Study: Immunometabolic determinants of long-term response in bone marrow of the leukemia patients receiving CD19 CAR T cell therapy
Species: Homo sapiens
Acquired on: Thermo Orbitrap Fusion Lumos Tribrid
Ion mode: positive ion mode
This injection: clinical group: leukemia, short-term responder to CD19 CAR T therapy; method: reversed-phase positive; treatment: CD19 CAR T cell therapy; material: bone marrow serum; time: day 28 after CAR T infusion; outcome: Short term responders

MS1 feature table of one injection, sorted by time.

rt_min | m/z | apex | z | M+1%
9.38 | 709.4711 | 9.8e5 | - | -
9.39 | 982.6875 | 1.4e6 | - | -
9.39 | 502.8391 | 1.2e6 | 2 | 66
9.39 | 631.4353 | 1.2e6 | - | -
9.40 | 661.4606 | 5.6e6 | 2 | 64
9.40 | 357.2789 | 3.7e6 | 1 | 27
9.40 | 304.1910 | 1.7e6 | - | -
9.40 | 643.4630 | 1.1e6 | 1 | 38
9.41 | 539.7095 | 1.4e6 | 3 | 67
9.41 | 431.2981 | 8.5e5 | - | -
9.41 | 719.5013 | 8.3e5 | 2 | 64
9.42 | 639.4477 | 6.4e6 | 2 | 70
9.42 | 469.8348 | 2.5e6 | 2 | 62
9.42 | 938.6614 | 2.4e6 | 1 | 42
9.42 | 337.1048 | 1.5e6 | - | -
9.42 | 149.0598 | 1.3e6 | - | -
9.43 | 312.1596 | 4.6e6 | - | -
9.43 | 378.2123 | 3.0e6 | 1 | 18
9.43 | 665.4455 | 1.2e6 | - | -
9.43 | 406.2437 | 1.1e6 | - | -
9.44 | 525.3734 | 1.5e6 | - | -
9.44 | 440.4101 | 1.2e6 | - | -
9.44 | 630.9344 | 1.1e6 | - | -
9.44 | 358.3680 | 9.2e5 | - | -
9.45 | 510.3556 | 6.0e6 | 1 | 27
9.45 | 895.6385 | 2.2e6 | 1 | 28
9.45 | 608.9215 | 1.5e6 | 2 | 60
9.45 | 480.8257 | 1.3e6 | 2 | 37
9.45 | 458.8129 | 1.2e6 | 2 | 60
9.45 | 587.4095 | 1.2e6 | 2 | 50
9.45 | 599.4369 | 1.1e6 | 1 | 37
9.46 | 447.8218 | 3.0e6 | 2 | 51
9.46 | 288.2536 | 1.1e6 | - | -
9.46 | 619.9120 | 9.6e5 | 2 | 81
9.46 | 756.5205 | 2.1e6 | 2 | 82
9.46 | 778.5338 | 1.4e6 | 2 | 75
9.46 | 452.3735 | 1.4e6 | - | -
9.46 | 525.0341 | 1.2e6 | - | -
9.46 | 510.6930 | 9.9e5 | 3 | 54
9.47 | 894.6355 | 4.9e6 | - | -
9.47 | 734.5074 | 4.8e6 | 2 | 71
9.47 | 456.8368 | 4.1e6 | 2 | 36
9.47 | 586.9084 | 1.9e6 | - | -
9.47 | 621.4191 | 1.6e6 | - | -
9.47 | 603.4171 | 1.0e6 | - | -
9.48 | 425.8090 | 2.4e6 | 2 | 45
9.48 | 575.8861 | 1.7e6 | 2 | 65
9.48 | 178.2894 | 1.5e6 | - | -
9.48 | 597.8993 | 1.3e6 | 2 | 65
9.48 | 682.4699 | 9.1e5 | - | -
9.49 | 140.9857 | 4.9e6 | - | -
9.49 | 564.8953 | 2.9e6 | 2 | 57
9.49 | 495.6832 | 1.5e6 | 3 | 58
9.49 | 116.0526 | 1.2e6 | - | -
9.49 | 436.7997 | 1.2e6 | 2 | 42
9.49 | 577.3928 | 1.2e6 | - | -
9.50 | 466.4255 | 2.5e6 | - | -
9.50 | 588.7424 | 1.0e6 | - | -
9.50 | 403.7956 | 9.2e5 | - | -
9.51 | 640.4789 | 2.9e6 | 1 | 48
9.51 | 555.4103 | 9.5e5 | 1 | 33
9.52 | 380.2561 | 3.5e6 | 1 | 18
9.52 | 553.8732 | 1.6e6 | - | -
9.52 | 573.7323 | 1.3e6 | 3 | 100
9.52 | 534.3696 | 1.1e6 | 2 | 56
9.52 | 703.9821 | 1.1e6 | - | -
9.53 | 500.2776 | 5.0e6 | 1 | 28
9.53 | 542.8822 | 3.1e6 | 2 | 57
9.53 | 264.2686 | 1.3e6 | - | -
9.53 | 692.9595 | 9.7e5 | 2 | 84
9.54 | 241.1984 | 5.2e6 | - | -
9.54 | 476.2776 | 3.3e6 | 1 | 29
9.54 | 521.3705 | 2.4e6 | 2 | 41
9.54 | 178.2901 | 2.1e6 | - | -
9.54 | 559.0568 | 1.7e6 | 3 | 122
9.54 | 681.9686 | 1.1e6 | - | -
9.54 | 596.4524 | 9.3e5 | - | -
9.54 | 811.5393 | 9.2e5 | - | -
9.54 | 638.9450 | 8.3e5 | - | -
9.55 | 659.9556 | 1.7e6 | 2 | 81
9.55 | 531.8599 | 1.7e6 | 1 | 25
9.55 | 767.5129 | 1.3e6 | - | -
9.55 | 397.3104 | 1.1e6 | - | -
9.56 | 690.9834 | 5.8e6 | 1 | 19
9.56 | 670.9468 | 1.4e6 | 2 | 61
9.56 | 412.3088 | 1.1e6 | - | -
9.56 | 637.1058 | 9.9e5 | 3 | 75
9.56 | 512.3566 | 9.2e5 | 2 | 48
9.57 | 140.9857 | 5.3e6 | - | -
9.57 | 520.8690 | 4.0e6 | - | -
9.57 | 637.9423 | 2.0e6 | 2 | 79
9.57 | 499.3574 | 1.9e6 | - | -
9.57 | 745.5311 | 1.3e6 | 1 | 37
9.57 | 124.0868 | 1.2e6 | - | -
9.57 | 1040.7298 | 1.2e6 | 1 | 57
9.57 | 808.0565 | 1.2e6 | - | -
9.57 | 786.5446 | 1.2e6 | - | -
9.57 | 511.3837 | 1.0e6 | - | -
9.57 | 768.5174 | 9.9e5 | 1 | 49
9.57 | 200.2009 | 8.8e5 | - | -
9.57 | 353.2687 | 8.2e5 | - | -
9.58 | 544.7161 | 1.9e6 | 3 | 76
9.58 | 532.3618 | 1.2e6 | - | -
9.58 | 223.0638 | 8.9e5 | - | -
9.58 | 552.9002 | 8.5e5 | - | -
9.59 | 529.7060 | 2.7e6 | 3 | 92
9.59 | 509.8467 | 2.2e6 | 1 | 19
9.59 | 785.5417 | 2.1e6 | 2 | 78
9.59 | 608.0894 | 1.8e6 | 3 | 64
9.59 | 622.4301 | 1.5e6 | 3 | 75
9.59 | 490.3422 | 1.2e6 | - | -
9.59 | 533.3660 | 1.1e6 | - | -
9.60 | 498.8558 | 4.3e6 | 1 | 22
9.60 | 627.9235 | 9.2e5 | - | -
9.60 | 124.0869 | 2.9e6 | - | -
9.60 | 515.0304 | 2.8e6 | 3 | 66
9.60 | 615.9292 | 2.3e6 | 2 | 69
9.60 | 648.9332 | 1.5e6 | 2 | 62
9.60 | 701.5043 | 1.5e6 | - | -
9.61 | 490.2801 | 1.1e6 | - | -
9.62 | 428.3735 | 6.5e6 | 1 | 30
9.62 | 763.5272 | 3.2e6 | 2 | 97
9.62 | 996.7033 | 2.7e6 | 1 | 56
9.62 | 604.9070 | 2.0e6 | 2 | 60
9.62 | 723.4868 | 1.4e6 | - | -
9.63 | 741.5157 | 6.6e6 | 2 | 79
9.63 | 952.6770 | 4.9e6 | 1 | 46
9.63 | 476.8426 | 4.9e6 | 2 | 50
9.63 | 593.9161 | 2.8e6 | 2 | 86
9.63 | 578.4040 | 2.6e6 | - | -
9.63 | 626.9201 | 1.8e6 | 2 | 60
9.63 | 178.2901 | 1.6e6 | - | -
9.63 | 500.6898 | 1.3e6 | - | -
9.63 | 585.4025 | 1.1e6 | 2 | 63
9.63 | 733.0023 | 9.4e5 | - | -
9.64 | 482.3606 | 3.0e6 | - | -
9.64 | 487.8334 | 2.1e6 | 2 | 53
9.64 | 593.0795 | 1.7e6 | 3 | 86
9.64 | 607.7550 | 1.5e6 | - | -
9.64 | 724.4916 | 1.1e6 | 3 | 74
9.64 | 711.4908 | 1.1e6 | - | -
9.64 | 859.0893 | 9.0e5 | - | -
9.64 | 489.3394 | 9.0e5 | - | -
9.65 | 468.3083 | 2.8e6 | - | -
9.65 | 721.9800 | 1.1e6 | 2 | 107
9.65 | 446.3155 | 9.4e5 | - | -
9.65 | 325.2009 | 8.1e5 | - | -
9.66 | 571.9030 | 3.5e6 | 2 | 61
9.66 | 178.2875 | 2.3e6 | - | -
9.66 | 564.0631 | 2.1e6 | 3 | 70
9.66 | 223.1331 | 1.0e6 | - | -
9.67 | 484.3844 | 4.5e6 | 1 | 26
9.67 | 147.0804 | 1.9e6 | - | -
9.67 | 754.5108 | 1.6e6 | 1 | 46
9.67 | 465.8204 | 1.6e6 | 2 | 61
9.67 | 679.4609 | 1.4e6 | - | -
9.67 | 710.9888 | 1.2e6 | - | -
9.67 | 858.5883 | 9.3e5 | - | -
9.68 | 454.8296 | 4.0e6 | 2 | 49
9.68 | 582.8939 | 2.5e6 | 2 | 63
9.68 | 688.9762 | 1.8e6 | 2 | 77
9.68 | 578.7385 | 1.7e6 | 3 | 62
9.68 | 680.4659 | 1.2e6 | 2 | 47
9.68 | 657.4785 | 1.1e6 | 1 | 55
9.68 | 563.3897 | 9.6e5 | 2 | 90
9.69 | 699.9669 | 1.3e6 | 2 | 82
9.69 | 836.5748 | 1.3e6 | 2 | 94
9.69 | 641.7779 | 1.1e6 | 3 | 93
9.69 | 656.7870 | 9.9e5 | - | -
9.70 | 549.8899 | 4.8e6 | 2 | 62
9.70 | 549.0534 | 3.0e6 | 3 | 98
9.70 | 560.8807 | 2.7e6 | 2 | 56
9.70 | 563.7285 | 2.6e6 | 1 | 23
9.70 | 432.8165 | 2.6e6 | 2 | 59
9.70 | 814.5625 | 2.2e6 | 2 | 74
9.70 | 443.8077 | 1.3e6 | 2 | 48
9.70 | 869.5807 | 1.0e6 | - | -
9.71 | 640.3460 | 9.0e5 | - | -
9.72 | 666.9634 | 2.0e6 | 2 | 91
9.72 | 612.4231 | 1.7e6 | - | -
9.72 | 677.9539 | 1.4e6 | 2 | 77
9.72 | 1098.7711 | 1.1e6 | 1 | 47
9.73 | 534.3778 | 3.3e6 | 3 | 81
9.73 | 538.8676 | 2.5e6 | 2 | 62
9.73 | 793.0509 | 2.4e6 | 1 | 28
9.73 | 559.9077 | 1.5e6 | - | -
9.73 | 419.3167 | 1.4e6 | - | -
9.73 | 627.1020 | 1.3e6 | 3 | 101
9.73 | 528.7023 | 1.1e6 | - | -
9.73 | 242.2017 | 8.6e5 | - | -
9.73 | 424.3034 | 8.1e5 | - | -
9.74 | 327.2145 | 1.4e6 | - | -
9.74 | 635.4344 | 1.2e6 | - | -
9.74 | 541.3765 | 1.2e6 | 2 | 53
9.74 | 613.4524 | 1.0e6 | - | -
9.74 | 543.7120 | 8.5e5 | - | -
9.75 | 116.9619 | 5.6e6 | - | -
9.75 | 199.1692 | 4.3e6 | - | -
9.75 | 644.9502 | 2.3e6 | 2 | 86
9.75 | 349.2583 | 1.8e6 | - | -
9.75 | 371.2404 | 1.8e6 | - | -
9.75 | 366.2849 | 1.8e6 | - | -
9.75 | 440.3583 | 1.2e6 | - | -
9.76 | 527.8768 | 5.2e6 | 2 | 56
9.76 | 770.5363 | 4.8e6 | 2 | 94
9.76 | 612.7611 | 1.9e6 | - | -
9.76 | 1054.7444 | 1.8e6 | 1 | 65
9.76 | 361.2738 | 1.6e6 | - | -
9.76 | 636.4381 | 1.4e6 | 2 | 39
9.76 | 410.8036 | 1.2e6 | 2 | 53
9.76 | 519.3635 | 1.1e6 | - | -
9.76 | 613.0952 | 8.8e5 | - | -
9.76 | 740.5137 | 8.4e5 | - | -
9.76 | 675.8000 | 8.2e5 | - | -
9.77 | 792.5495 | 3.0e6 | 1 | 41
9.77 | 519.7024 | 2.7e6 | 3 | 86
9.77 | 597.7512 | 2.1e6 | 3 | 121
9.77 | 655.9411 | 1.8e6 | 2 | 87
9.77 | 490.2804 | 1.1e6 | - | -
9.77 | 658.4501 | 9.5e5 | 2 | 76
9.77 | 803.5716 | 8.6e5 | - | -
9.78 | 519.3276 | 3.3e6 | - | -
9.78 | 535.0466 | 1.5e6 | - | -
9.78 | 297.2428 | 1.4e6 | - | -
9.78 | 505.3618 | 1.0e6 | 3 | 61
9.78 | 505.8634 | 5.6e6 | 2 | 45
9.78 | 622.9370 | 3.1e6 | 2 | 73
9.78 | 1010.7190 | 3.1e6 | 1 | 54
9.78 | 583.0759 | 2.5e6 | - | -
9.78 | 516.8545 | 2.5e6 | 2 | 55
9.78 | 337.2738 | 2.3e6 | - | -
9.78 | 633.9278 | 2.3e6 | 2 | 67
9.78 | 279.2319 | 1.1e6 | - | -
9.78 | 515.8816 | 9.4e5 | - | -
9.78 | 661.7931 | 9.2e5 | - | -
9.78 | 714.4919 | 8.6e5 | 3 | 64
9.78 | 110.0200 | 8.2e5 | - | -
9.78 | 592.0759 | 8.1e5 | - | -
9.79 | 587.4555 | 2.4e6 | 1 | 25
9.79 | 285.0945 | 1.4e6 | - | -
9.79 | 781.5262 | 1.2e6 | 1 | 70
9.79 | 825.5552 | 1.0e6 | - | -
9.79 | 866.0973 | 9.7e5 | - | -
9.79 | 740.0101 | 9.6e5 | - | -
9.79 | 563.0594 | 8.7e5 | - | -
9.80 | 727.5131 | 3.8e6 | - | -
9.80 | 291.6104 | 2.0e6 | - | -
9.80 | 292.1096 | 1.9e6 | - | -
9.80 | 283.1311 | 1.4e6 | - | -
9.80 | 751.0005 | 9.0e5 | 2 | 59
9.81 | 200.2009 | 3.3e6 | - | -
9.81 | 283.6302 | 1.6e6 | - | -
9.81 | 591.4080 | 9.7e5 | - | -
9.81 | 614.4232 | 9.5e5 | - | -
9.82 | 483.8505 | 4.5e6 | 2 | 59
9.82 | 515.3799 | 3.6e6 | - | -
9.82 | 568.3994 | 2.9e6 | 3 | 107
9.82 | 505.0272 | 1.5e6 | - | -
9.82 | 620.4242 | 9.2e5 | - | -
9.83 | 600.9242 | 3.1e6 | 2 | 75
9.83 | 967.6964 | 2.7e6 | - | -
9.83 | 611.9146 | 2.4e6 | - | -
9.83 | 494.8415 | 2.0e6 | 2 | 47
9.83 | 592.4110 | 1.7e6 | 2 | 48
9.83 | 717.9971 | 1.3e6 | 2 | 93
9.83 | 646.7837 | 1.0e6 | 3 | 106
9.83 | 728.9879 | 9.4e5 | - | -
9.84 | 553.7252 | 2.8e6 | 3 | 103
9.84 | 583.4103 | 2.2e6 | 3 | 60
9.84 | 631.7741 | 1.9e6 | 3 | 66
9.84 | 728.0152 | 1.1e6 | - | -
9.84 | 756.5533 | 1.0e6 | - | -
9.84 | 661.1251 | 1.0e6 | 3 | 124
9.84 | 475.3374 | 8.8e5 | 2 | 77
9.85 | 579.4125 | 2.9e6 | - | -
9.85 | 178.2885 | 2.7e6 | - | -
9.85 | 822.0718 | 1.7e6 | 2 | 56
9.85 | 843.5829 | 1.5e6 | 2 | 89
9.85 | 548.0496 | 1.5e6 | - | -
9.85 | 706.9751 | 1.4e6 | 2 | 77
9.85 | 579.9139 | 9.5e5 | - | -
9.85 | 498.1585 | 8.8e5 | - | -
9.86 | 966.6927 | 4.7e6 | - | -
9.86 | 280.1092 | 3.7e6 | 2 | 35
9.86 | 279.6099 | 3.3e6 | - | -
9.86 | 559.2111 | 2.1e6 | - | -
9.86 | 361.2739 | 2.1e6 | - | -
9.86 | 524.2750 | 1.9e6 | - | -
9.86 | 558.2125 | 1.5e6 | - | -
9.86 | 484.2823 | 1.2e6 | - | -
9.86 | 802.5947 | 1.2e6 | - | -
9.86 | 617.7674 | 1.0e6 | - | -
9.86 | 968.6992 | 9.0e5 | - | -
9.87 | 512.3346 | 4.8e6 | 1 | 28
9.87 | 204.1383 | 4.2e6 | - | -
9.87 | 235.1694 | 3.1e6 | - | -
9.87 | 589.9019 | 2.2e6 | 2 | 70
9.87 | 695.9837 | 2.0e6 | 2 | 81
9.88 | 821.5687 | 1.8e6 | 1 | 54
9.88 | 715.5205 | 1.3e6 | 1 | 53
9.88 | 570.3973 | 1.2e6 | 2 | 73
9.88 | 283.0788 | 1.2e6 | - | -
9.88 | 112.5196 | 1.2e6 | - | -
9.88 | 249.1850 | 1.0e6 | - | -
9.88 | 665.4579 | 9.0e5 | 2 | 78
9.88 | 1157.8148 | 8.2e5 | - | -
9.89 | 337.2739 | 5.6e6 | 1 | 30
9.89 | 578.9108 | 4.4e6 | - | -
9.89 | 535.2113 | 4.0e6 | 1 | 42
9.89 | 461.8375 | 3.7e6 | 2 | 54
9.89 | 799.5575 | 3.5e6 | 2 | 90
9.89 | 508.3760 | 2.8e6 | - | -
9.89 | 460.2827 | 2.3e6 | - | -
9.89 | 617.0986 | 1.9e6 | - | -
9.89 | 548.3847 | 1.9e6 | - | -
9.89 | 684.9616 | 1.7e6 | 2 | 108
9.89 | 472.8284 | 1.6e6 | 2 | 59
9.89 | 541.0361 | 8.1e5 | - | -
9.90 | 267.6100 | 6.0e6 | - | -
9.90 | 268.1091 | 5.7e6 | 2 | 50
9.90 | 539.0500 | 3.4e6 | 3 | 84
9.90 | 534.2125 | 3.4e6 | - | -
9.90 | 500.2750 | 2.5e6 | - | -
9.90 | 673.9709 | 2.2e6 | 2 | 95
9.90 | 1112.7872 | 1.6e6 | 1 | 65
9.90 | 474.1583 | 1.3e6 | - | -
9.90 | 263.2370 | 9.6e5 | - | -
9.90 | 533.3743 | 9.0e5 | 3 | 120
9.90 | 519.0328 | 8.3e5 | - | -
9.91 | 556.8977 | 5.4e6 | 2 | 55
9.91 | 777.5438 | 5.0e6 | 2 | 95
9.91 | 542.4265 | 4.9e6 | 1 | 28
9.91 | 567.8887 | 2.8e6 | 1 | 20
9.91 | 524.7089 | 2.2e6 | 3 | 66
9.91 | 737.5022 | 1.7e6 | - | -
9.91 | 621.4316 | 1.2e6 | - | -
9.91 | 635.4395 | 8.1e5 | - | -
9.92 | 115.9640 | 4.8e6 | - | -
9.92 | 617.4328 | 1.9e6 | - | -
9.92 | 603.0921 | 1.1e6 | - | -
9.92 | 448.3376 | 6.2e6 | 2 | 47
9.92 | 778.5455 | 2.6e6 | - | -
9.92 | 439.8242 | 2.2e6 | 2 | 69
9.92 | 662.9486 | 1.9e6 | - | -
9.92 | 582.4061 | 9.9e5 | - | -
9.92 | 779.0488 | 9.3e5 | - | -
9.93 | 534.8847 | 4.4e6 | 2 | 60
9.93 | 124.0869 | 2.9e6 | - | -
9.93 | 651.9580 | 2.8e6 | 2 | 67
9.93 | 545.8756 | 2.5e6 | 1 | 22
9.93 | 602.7579 | 2.3e6 | - | -
9.93 | 640.9359 | 2.2e6 | 1 | 24
9.93 | 587.7478 | 2.1e6 | 3 | 122
9.93 | 665.7963 | 1.4e6 | 3 | 91
9.93 | 509.6988 | 1.3e6 | 3 | 84
9.93 | 450.8154 | 1.3e6 | - | -
9.94 | 573.4067 | 2.6e6 | - | -
9.94 | 693.4760 | 1.4e6 | - | -
9.94 | 872.6038 | 1.2e6 | 2 | 91
9.94 | 651.1212 | 1.1e6 | - | -
9.94 | 574.0754 | 1.0e6 | - | -
9.94 | 630.9472 | 9.6e5 | - | -
9.96 | 1068.7603 | 2.1e6 | 1 | 48
9.96 | 546.3773 | 1.3e6 | - | -
9.96 | 509.3797 | 1.1e6 | - | -
9.96 | 567.3968 | 1.0e6 | - | -
9.97 | 178.2888 | 3.3e6 | - | -
9.97 | 573.0723 | 3.2e6 | - | -
9.97 | 156.9906 | 3.0e6 | - | -
9.97 | 629.9448 | 3.0e6 | 2 | 79
9.97 | 1024.7346 | 2.7e6 | - | -
9.97 | 663.4507 | 1.5e6 | 1 | 69
9.97 | 850.5912 | 1.5e6 | 2 | 96
9.97 | 504.3580 | 1.4e6 | 2 | 46
9.97 | 641.4381 | 1.4e6 | - | -
9.97 | 526.3742 | 8.8e5 | - | -
9.97 | 683.2199 | 8.5e5 | - | -
9.98 | 416.2646 | 1.7e6 | - | -
9.98 | 573.7413 | 1.4e6 | - | -
9.98 | 736.4990 | 1.0e6 | - | -
9.98 | 417.8113 | 9.2e5 | - | -
9.98 | 421.2199 | 8.2e5 | - | -
9.99 | 608.4333 | 1.9e6 | 2 | 55
9.99 | 725.0048 | 1.1e6 | 2 | 83
10.00 | 512.8714 | 4.1e6 | 2 | 44
10.00 | 276.1249 | 3.0e6 | 2 | 48
10.00 | 275.6256 | 2.7e6 | - | -
10.00 | 618.9225 | 2.1e6 | 2 | 72
10.00 | 523.8624 | 1.9e6 | - | -
10.00 | 1025.7378 | 1.8e6 | - | -
10.00 | 498.4001 | 1.5e6 | 1 | 34
10.00 | 651.4551 | 1.5e6 | 3 | 60
10.00 | 636.4458 | 1.5e6 | 3 | 115
10.00 | 713.9829 | 1.1e6 | 2 | 123
10.01 | 357.2998 | 2.4e6 | - | -
10.01 | 828.5773 | 1.7e6 | - | -
10.01 | 339.2892 | 1.6e6 | - | -
10.01 | 702.9919 | 1.5e6 | - | -
10.01 | 551.2420 | 1.1e6 | - | -
10.01 | 516.3065 | 1.1e6 | - | -
